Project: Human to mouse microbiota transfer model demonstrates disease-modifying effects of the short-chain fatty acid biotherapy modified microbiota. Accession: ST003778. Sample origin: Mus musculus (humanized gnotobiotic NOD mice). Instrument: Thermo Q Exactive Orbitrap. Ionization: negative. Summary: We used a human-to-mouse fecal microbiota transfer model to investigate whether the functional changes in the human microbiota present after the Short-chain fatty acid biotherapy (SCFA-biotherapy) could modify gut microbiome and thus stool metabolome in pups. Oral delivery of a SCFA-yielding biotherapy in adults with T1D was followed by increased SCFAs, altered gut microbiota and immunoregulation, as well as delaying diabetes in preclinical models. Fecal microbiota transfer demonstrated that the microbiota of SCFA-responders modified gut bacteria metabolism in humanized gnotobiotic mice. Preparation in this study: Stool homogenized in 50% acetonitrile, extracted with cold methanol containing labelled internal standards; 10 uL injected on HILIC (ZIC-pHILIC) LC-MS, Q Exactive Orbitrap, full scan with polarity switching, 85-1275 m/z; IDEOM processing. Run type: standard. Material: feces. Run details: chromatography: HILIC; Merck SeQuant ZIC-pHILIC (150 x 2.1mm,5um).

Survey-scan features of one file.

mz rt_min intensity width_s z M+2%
235.0676 10.74 1.2e5 22 - -
322.9485 10.74 6.4e4 12 - -
100.9932 10.74 4.8e4 13 - -
279.0575 10.74 4.6e4 19 - -
213.0859 10.74 4.0e4 31 - -
216.0302 10.76 7.0e4 13 - -
534.2558 10.76 3.8e4 41 - -
188.9480 10.76 3.3e4 9 - -
156.0068 10.77 2.0e5 12 - -
195.0750 10.77 1.9e5 22 - -
216.9842 10.77 1.4e5 15 - -
435.0120 10.77 1.0e5 18 - -
238.9921 10.77 9.0e4 16 - -
352.9020 10.77 4.5e4 8 - -
405.9286 10.77 4.2e4 18 - -
448.0010 10.77 3.7e4 10 - -
395.0193 10.79 2.0e5 16 - -
333.0087 10.79 1.5e5 11 - -
397.9435 10.79 1.0e5 16 - -
282.9561 10.79 7.5e4 15 - -
111.0095 10.79 7.4e4 8 - -
607.3459 10.79 7.3e4 14 1 -
111.0283 10.79 7.0e4 9 - -
111.0329 10.79 6.7e4 7 - -
111.0270 10.79 5.0e4 12 - -
307.0664 10.79 4.7e4 13 - -
100.9970 10.79 4.0e4 12 - -
394.8931 10.79 3.7e4 13 - -
341.9117 10.79 3.5e4 7 - -
511.8927 10.79 3.4e4 14 - -
329.0479 10.81 2.2e5 15 1 -
136.0346 10.81 5.4e4 16 - -
447.9179 10.81 4.2e4 13 - -
131.0350 10.81 3.3e4 48 - -
423.0899 10.82 8.7e4 12 - -
417.9396 10.82 7.4e4 18 - -
394.9355 10.82 4.8e4 19 - -
361.9082 10.82 4.2e4 16 - -
479.0014 10.82 3.7e4 21 - -
331.0934 10.84 1.2e5 22 1 -
606.9476 10.84 7.7e4 17 - -
584.9651 10.84 4.2e4 18 - -
500.9009 10.84 3.6e4 14 - -
352.9443 10.84 3.6e4 17 - -
500.9836 10.85 1.5e5 15 1 -
450.9250 10.85 7.8e4 20 - -
503.9074 10.85 6.7e4 8 - -
396.0227 10.85 3.4e4 13 - -
540.9755 10.87 5.8e4 18 - -
496.9842 10.87 4.1e4 11 - -
458.9109 10.88 4.4e4 15 - -
355.9523 10.88 4.1e4 18 - -
100.9918 10.90 5.0e4 14 - -
344.9615 10.90 3.3e4 22 - -
549.9660 10.90 3.3e4 12 - -
715.4713 10.91 5.6e4 33 - -
330.0690 10.91 3.4e4 19 - -
365.0398 10.95 1.3e5 16 1 -
259.0472 10.95 5.8e4 17 - -
410.9330 10.95 5.6e4 15 - -
492.9861 10.96 2.3e5 15 1 -
321.0502 10.96 1.7e5 17 1 -
360.9593 10.96 7.5e4 16 - -
409.0036 10.96 7.2e4 20 - -
435.9358 10.96 5.9e4 19 - -
216.0699 10.96 4.8e4 18 - -
704.9140 10.96 4.4e4 19 - -
146.0460 10.96 3.9e4 16 - -
297.0316 10.96 3.8e4 19 - -
382.9535 10.96 3.5e4 17 - -
742.4993 10.96 3.3e4 10 - -
357.9507 10.96 3.2e4 19 - -
598.9501 10.98 1.4e5 18 1 -
532.9782 10.98 1.2e5 15 1 16
427.0143 10.98 1.1e5 13 - -
471.0041 10.98 1.0e5 16 - -
499.9089 10.98 8.6e4 15 - -
390.9365 10.98 5.2e4 11 - -
463.9150 10.98 4.4e4 12 - -
486.9704 10.98 3.9e4 17 - -
592.9359 10.98 3.7e4 12 - -
315.0333 10.98 3.6e4 11 - -
679.5014 10.98 3.5e4 38 - -
713.4736 10.99 1.2e5 19 - -
393.9444 10.99 1.2e5 15 - -
549.8832 10.99 4.2e4 16 - -
474.9109 10.99 3.7e4 15 - -
404.9359 10.99 3.5e4 9 - -
466.9229 11.01 1.0e5 13 - -
576.9684 11.01 7.3e4 19 - -
443.9192 11.01 5.9e4 12 - -
602.8655 11.01 3.9e4 9 - -
541.8985 11.01 3.8e4 14 - -
446.9271 11.03 1.1e5 18 - -
454.9130 11.03 3.7e4 17 - -
638.9413 11.03 3.4e4 17 - -
714.4756 11.04 4.9e4 44 - -
100.9984 11.04 3.9e4 8 - -
519.9075 11.06 4.2e4 25 - -
413.9410 11.07 9.5e4 18 - -
199.9940 11.07 5.4e4 12 - -
333.4170 11.09 6.4e4 13 - -
496.9013 11.09 4.9e4 13 - -
330.4087 11.09 3.5e4 10 - -
160.0015 11.10 1.6e5 14 - -
178.0122 11.10 1.0e5 12 - -
222.0020 11.10 1.0e5 13 - -
350.4051 11.10 3.8e4 6 - -
114.0325 11.10 3.5e4 11 - -
371.9298 11.10 3.3e4 13 - -
305.9587 11.12 5.0e4 12 - -
167.0579 11.14 1.2e5 294 - -
222.9971 11.14 9.6e4 13 - -
190.0509 11.14 5.9e4 17 - -
386.8685 11.14 4.0e4 33 - -
353.8885 11.14 3.9e4 27 - -
436.3731 11.14 3.4e4 10 - -
386.3990 11.15 7.1e4 13 - -
439.3810 11.15 6.2e4 9 - -
406.3947 11.15 6.2e4 12 - -
265.9658 11.15 5.8e4 13 - -
137.0356 11.17 1.9e5 21 - -
353.4131 11.17 5.9e4 10 - -
92.0505 11.17 3.8e4 15 - -
738.7573 11.17 3.7e4 17 - -
398.3613 11.17 3.4e4 18 - -
665.7782 11.18 6.0e4 18 - -
190.9438 11.18 3.7e4 38 - -
534.8221 11.18 3.7e4 20 - -
165.0406 11.18 3.2e4 54 - -
401.8709 11.20 1.3e5 37 - -
348.3874 11.20 6.9e4 27 - -
373.8842 11.20 5.8e4 29 - -
526.8331 11.20 5.4e4 20 - -
136.0214 11.20 5.1e4 16 - -
685.7757 11.20 5.0e4 16 - -
589.9100 11.20 4.9e4 33 - -
136.0546 11.20 4.0e4 7 - -
682.7673 11.20 3.7e4 28 - -
746.7443 11.20 3.3e4 16 - -
378.8864 11.21 1.5e5 201 - -
375.8684 11.21 9.5e4 25 - -
559.8135 11.21 8.4e4 23 - -
100.9784 11.21 5.3e4 30 - -
425.8431 11.21 5.0e4 29 - -
670.7561 11.21 4.5e4 19 - -
587.8008 11.21 3.7e4 28 - -
93.0451 11.23 7.6e4 12 - -
299.8826 11.23 3.7e4 23 - -
511.8104 11.23 3.5e4 14 - -
584.7943 11.23 3.3e4 19 - -
361.8669 11.25 6.6e4 23 - -
579.8110 11.25 6.4e4 20 - -
632.7933 11.25 4.7e4 18 - -
372.8602 11.25 4.6e4 27 - -
629.7862 11.25 4.6e4 25 - -
436.8446 11.25 3.7e4 32 - -
210.0804 11.25 3.3e4 47 - -
523.8195 11.26 8.8e4 16 - -
576.8033 11.26 6.5e4 16 - -
447.8336 11.26 4.3e4 21 - -
715.7515 11.26 4.0e4 20 - -
673.7647 11.26 3.6e4 18 - -
365.3750 11.26 3.5e4 24 - -
261.1371 11.26 3.4e4 36 - -
503.8231 11.28 1.1e5 18 - -
556.8065 11.28 8.8e4 18 - -
458.8278 11.28 8.1e4 31 - -
609.7880 11.28 7.8e4 18 - -
662.7695 11.28 6.8e4 15 - -
620.7824 11.28 5.2e4 22 - -
473.8587 11.28 4.3e4 15 - -
690.7572 11.28 3.5e4 18 - -
788.7307 11.28 3.3e4 8 - -
275.0707 11.29 1.3e5 16 - -
440.8867 11.29 9.8e4 362 - -
314.9000 11.29 7.2e4 18 - -
144.9708 11.29 4.2e4 8 - -
545.8135 11.29 3.7e4 19 - -
693.7642 11.29 3.5e4 25 - -
428.8594 11.29 3.5e4 24 - -
771.7403 11.29 3.4e4 20 - -
654.7843 11.31 5.0e4 22 - -
735.7476 11.31 4.3e4 17 - -
102.0195 11.31 4.1e4 15 - -
825.7264 11.31 4.0e4 28 - -
1030.6392 11.31 3.5e4 25 - -
376.8665 11.31 3.5e4 25 - -
373.0327 11.31 3.2e4 12 - -
127.0763 11.32 6.2e4 15 - -
401.3694 11.32 6.2e4 21 - -
406.8701 11.32 4.3e4 19 - -
414.8496 11.32 4.0e4 28 - -
343.0823 11.34 1.0e5 21 - -
553.7984 11.34 4.8e4 19 - -
601.8027 11.34 3.4e4 14 - -
696.7755 11.36 3.5e4 15 - -
420.8770 11.36 3.3e4 14 - -
531.8092 11.36 3.3e4 15 - -
100.9736 11.37 7.3e4 13 - -
